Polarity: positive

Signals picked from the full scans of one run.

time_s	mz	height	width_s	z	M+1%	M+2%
260	209.093	1.1e1	4	-	-	-
261	581.182	4.8e1	3	-	-	-
261	401.158	1.4e1	4	-	-	-
261	737.160	1.9e1	4	-	-	-
261	536.225	9.7e0	4	-	-	-
262	128.958	2.4e1	13	-	-	-
262	799.482	1.2e1	4	-	-	-
262	407.066	2.4e1	2	-	-	-
263	105.038	4.4e1	3	-	-	-
263	783.671	4.1e1	3	-	-	-
263	147.049	3.3e1	4	-	-	-
263	813.124	2.3e1	2	-	-	-
263	773.200	2.3e1	4	-	-	-
264	1381.376	6.1e1	2	-	-	-
264	771.217	5.8e1	3	-	-	-
264	785.700	1.0e1	4	-	-	-
264	629.211	6.1e1	3	-	-	-
264	656.207	5.5e1	5	-	-	-
265	802.209	4.4e1	4	-	-	-
265	373.257	3.5e1	2	-	-	-
265	631.257	1.4e1	3	-	-	-
266	801.186	6.0e1	4	-	-	-
266	841.138	4.8e1	4	-	-	-
266	1302.273	3.8e1	3	-	-	-
266	835.206	1.4e1	4	-	-	-
266	602.842	2.0e1	2	-	-	-
266	576.128	1.3e1	3	-	-	-
267	201.011	1.5e1	4	-	-	-
267	209.083	1.3e1	3	-	-	-
268	804.762	1.7e1	3	-	-	-
269	128.958	3.2e1	14	-	-	-
269	346.247	3.0e1	4	-	-	-
269	597.197	2.4e1	5	-	-	-
269	360.134	1.0e1	3	-	-	-
269	593.165	5.9e1	5	-	-	-
269	130.971	2.8e1	6	-	-	-
270	737.093	5.4e1	3	-	-	-
270	772.248	4.2e1	3	-	-	-
270	201.015	2.0e1	5	-	-	-
270	803.255	1.5e1	5	-	-	-
271	111.023	3.2e1	12	-	-	-
271	515.248	1.8e1	4	-	-	-
271	359.235	1.6e1	4	-	-	-
271	687.134	1.5e1	4	-	-	-
271	777.105	2.7e1	4	-	-	-
271	111.985	1.4e1	5	-	-	-
272	597.192	2.8e1	4	-	-	-
272	598.177	1.5e1	4	-	-	-
272	689.223	3.0e1	5	-	-	-
272	112.020	1.2e1	6	-	-	-
272	604.311	1.0e1	5	-	-	-
272	110.021	1.0e1	3	-	-	-
273	115.968	1.1e1	4	-	-	-
274	130.976	2.9e1	3	-	-	-
274	480.230	2.3e1	2	-	-	-
275	344.265	2.5e1	3	-	-	-
276	302.218	5.8e1	3	-	-	-
276	130.972	2.7e1	3	-	-	-
277	356.245	2.5e1	4	-	-	-
277	182.986	1.2e1	5	-	-	-
278	374.246	1.5e1	5	-	-	-
278	817.258	1.0e1	3	-	-	-
278	206.089	1.0e1	4	-	-	-
278	107.075	1.3e1	2	-	-	-
279	137.065	4.9e1	3	-	-	-
279	543.194	4.5e1	3	-	-	-
279	671.184	2.1e1	5	-	-	-
279	143.114	1.2e1	4	-	-	-
280	578.163	3.1e1	11	-	-	-
280	111.986	1.0e1	4	-	-	-
281	852.259	1.6e1	4	-	-	-
281	933.258	1.6e1	4	-	-	-
281	318.190	2.0e1	4	-	-	-
281	566.159	1.6e1	5	-	-	-
282	360.164	2.9e1	3	-	-	-
283	565.148	4.6e1	3	-	-	-
283	263.101	4.5e1	3	-	-	-
283	316.053	3.3e1	4	-	-	-
284	110.024	1.8e1	3	-	-	-
284	581.149	1.2e1	5	-	-	-
284	130.973	2.9e1	12	-	-	-
284	177.058	1.1e1	4	-	-	-
285	831.252	4.9e1	3	1	58	-
286	344.263	4.4e1	4	-	-	-
286	155.008	2.5e1	6	-	-	-
286	344.257	3.2e1	4	-	-	-
286	112.022	1.4e1	6	-	-	-
287	201.020	2.0e1	4	-	-	-
287	182.988	1.9e1	9	-	-	-
288	467.049	1.2e1	4	-	-	-
288	186.966	1.7e1	6	-	-	-
289	579.183	1.5e1	3	-	-	-
289	165.061	3.5e1	3	-	-	-
289	102.097	2.6e1	3	-	-	-
290	822.302	1.1e1	4	-	-	-
290	758.345	2.2e1	4	-	-	-
291	195.073	3.5e1	3	-	-	-
291	833.232	3.1e1	4	-	-	-
291	1571.444	5.0e1	3	-	-	-
291	987.263	1.4e1	3	-	-	-
